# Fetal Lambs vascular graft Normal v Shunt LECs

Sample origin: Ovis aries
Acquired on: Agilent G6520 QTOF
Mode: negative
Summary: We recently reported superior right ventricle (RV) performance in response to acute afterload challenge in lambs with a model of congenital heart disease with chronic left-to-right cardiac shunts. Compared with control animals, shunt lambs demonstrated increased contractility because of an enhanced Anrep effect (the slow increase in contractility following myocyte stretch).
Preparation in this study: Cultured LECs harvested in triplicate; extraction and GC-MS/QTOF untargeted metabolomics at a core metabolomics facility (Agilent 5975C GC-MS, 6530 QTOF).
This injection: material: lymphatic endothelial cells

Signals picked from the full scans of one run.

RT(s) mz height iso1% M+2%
1437 396.863 1.2e4 - -
1437 194.880 2.5e3 - -
1439 217.002 4.1e3 - -
1439 254.901 2.4e3 - -
1440 276.944 2.3e3 - -
1442 578.814 3.2e3 46 -
1442 412.827 3.2e3 - -
1443 154.947 2.3e4 - -
1443 395.867 3.0e3 - -
1444 292.890 6.3e3 - -
1444 358.879 1.7e3 - -
1445 337.897 3.5e3 - -
1445 186.974 2.1e3 - -
1445 274.879 1.9e3 - -
1448 456.831 3.7e3 42 -
1450 194.938 3.0e3 - -
1450 536.806 1.7e3 - -
1451 172.957 2.9e4 - -
1451 474.841 9.3e3 37 -
1451 335.901 3.2e3 - -
1451 605.997 2.1e3 - -
1452 119.036 3.0e4 - -
1462 440.869 2.4e3 - -
1467 438.854 1.8e3 - -
1469 194.879 2.0e3 - -
1480 438.856 1.9e3 - -
1480 908.051 1.7e3 38 -
1482 605.997 2.1e3 - -
1486 193.022 1.7e3 - -
1487 436.860 1.9e3 - -
1488 193.029 1.8e3 - -
1491 265.034 1.9e3 - -
1491 196.879 1.9e3 - -
1492 244.965 2.3e3 - -
1493 338.898 2.1e3 - -
1494 192.883 2.0e3 - -
1498 263.035 8.1e3 - -
1506 254.902 2.1e3 - -
1509 578.814 3.2e3 - -
1512 310.901 3.3e3 - -
1515 274.880 1.8e3 - -
1516 235.026 2.5e3 - -
1521 194.880 2.2e3 - -
1522 276.946 2.0e3 - -
1525 500.844 1.9e3 - -
1528 265.032 1.8e3 - -
1529 358.878 1.8e3 - -
1532 192.884 1.9e3 - -
1537 235.032 2.7e3 - -
1538 192.881 1.7e3 - -
1540 473.844 3.1e3 - -
1542 410.855 1.7e3 - -
1543 352.856 3.3e3 - -
1545 216.924 1.8e3 - -
1546 438.858 1.7e3 - -
1548 193.022 1.8e3 - -
1549 606.001 1.7e3 - -
1550 223.022 1.9e3 - -
1550 274.883 1.9e3 - -
1554 192.885 2.1e3 - -
1555 706.994 1.8e3 - -
1563 196.882 1.7e3 - -
1567 552.817 2.0e3 - -
1569 165.018 5.8e3 - -
1569 194.938 3.4e3 - -
1570 474.841 1.2e4 - -
1571 121.029 6.8e3 - -
1571 265.036 1.7e3 - -
1572 440.863 2.5e3 40 -
1577 535.807 2.4e3 - -
1577 194.881 2.1e3 - -
1577 248.971 1.8e3 - -
1581 235.027 2.4e3 - -
1584 398.862 3.9e3 22 -
1585 116.962 2.7e3 - -
1587 534.807 5.2e3 - -
1587 475.841 4.4e3 - -
1589 500.845 2.3e3 - -
1589 780.027 1.7e3 19 -
1590 235.018 2.4e3 - -
1592 518.849 3.2e3 - -
1592 536.806 1.9e3 - -
1592 276.945 1.8e3 - -
1593 155.947 3.6e3 - -
1593 458.829 1.7e3 - -
1596 136.936 9.4e3 - -
1596 173.957 5.1e3 - -
1596 456.830 4.8e3 43 -
1596 476.839 3.5e3 30 -
1597 258.920 5.5e3 - -
1599 370.868 3.4e3 33 -
1599 234.922 1.8e3 - -
1600 172.957 4.3e4 - -
1600 336.897 1.8e4 28 21
1600 174.956 4.0e3 12 -
1600 440.866 2.9e3 36 -
1600 186.973 2.2e3 - -
1601 154.947 3.3e4 - -
1601 396.863 1.5e4 32 -
1601 335.901 4.4e3 - -
1601 194.938 3.3e3 - -
1601 194.885 1.9e3 - -
1601 257.924 1.8e3 - -
1602 414.867 4.0e3 31 -
1602 274.880 2.8e3 - -
1602 294.889 1.9e3 - -
1603 232.924 1.2e4 - -
1603 352.856 3.9e3 28 30
1603 395.867 3.7e3 - -
1603 156.946 3.0e3 - -
1603 186.975 2.0e3 - -
1604 430.834 2.0e3 - -
1605 293.890 2.7e3 - -
1606 412.828 4.2e3 - -
1607 310.901 4.8e3 21 -
1607 234.923 1.7e3 - -
1608 292.890 1.1e4 - -
1608 233.923 2.3e3 - -
1609 186.973 2.2e3 - -
1611 225.013 2.5e3 - -
1611 407.279 2.0e3 - -
1612 330.981 2.1e3 - -
1614 380.975 1.9e3 - -
1615 199.170 2.8e3 - -
1616 225.010 5.2e3 25 -
1618 235.181 3.6e3 - -
1618 1040.036 2.0e3 35 -
1619 265.148 3.5e4 13 7
1619 433.295 4.9e3 - -
1620 439.113 3.1e3 24 -
1620 227.201 2.9e3 - -
1621 297.152 1.7e3 - -
1621 407.276 1.7e3 - -
1622 248.974 2.9e4 - -
1622 311.169 8.1e3 22 -
1622 293.180 2.0e3 - -
1623 256.236 2.3e3 - -
1624 325.183 2.7e3 25 -
1625 176.045 2.3e3 - -
1625 194.919 2.0e3 - -
1632 193.026 1.9e3 - -
1636 194.896 2.5e3 - -
1637 414.858 2.0e3 - -
1638 194.934 1.9e3 - -
1641 983.995 2.9e3 - -
1641 208.934 1.8e3 - -
1643 235.023 2.6e3 - -
1644 300.992 2.3e3 - -
1645 193.029 2.0e3 - -
1649 286.912 1.9e3 - -
1651 194.900 3.1e3 - -
1667 235.021 2.8e3 - -
1669 121.032 2.8e3 - -
1669 397.863 2.5e3 - -
1669 302.986 1.7e3 28 -
1670 282.251 1.9e3 - -
1672 414.866 1.9e3 - -
1674 194.901 2.5e3 - -
1678 476.841 1.8e3 - -
1684 475.838 2.1e3 - -
1686 194.897 2.4e3 - -
1686 258.918 2.3e3 - -
1686 193.025 2.1e3 - -
1687 286.912 1.8e3 - -
1689 258.920 2.4e3 - -
1690 194.902 2.5e3 - -
1690 121.034 2.2e3 - -
1697 300.990 3.0e3 - -
1699 244.966 3.7e3 - -
1700 235.023 3.1e3 - -
1704 292.891 3.1e3 - -
1704 121.035 1.9e3 - -
1706 192.885 1.9e3 - -
1707 605.995 1.8e3 - -
1713 193.026 2.2e3 - -
1717 475.842 1.7e3 - -
1718 235.003 2.6e3 - -
1722 235.037 2.4e3 - -
1722 120.038 2.2e3 - -
1723 352.854 1.7e3 32 -
1725 194.899 2.1e3 - -
1727 397.865 1.9e3 - -
1729 256.237 2.1e3 - -
1732 227.201 2.0e3 - -
1744 412.836 1.7e3 - -
1745 397.865 1.7e3 - -
1747 194.898 2.2e3 - -
1747 282.252 2.0e3 - -
1754 235.017 3.1e3 - -
1754 302.988 2.2e3 - -
1754 141.016 1.8e3 - -
1754 258.922 1.7e3 - -
1764 171.138 2.6e3 - -
1765 233.045 1.7e3 - -
1767 258.920 1.8e3 - -
1778 235.003 2.8e3 - -
1779 194.898 2.2e3 - -
1792 352.854 1.7e3 - -
1796 235.018 2.8e3 - -
1796 227.203 1.9e3 - -
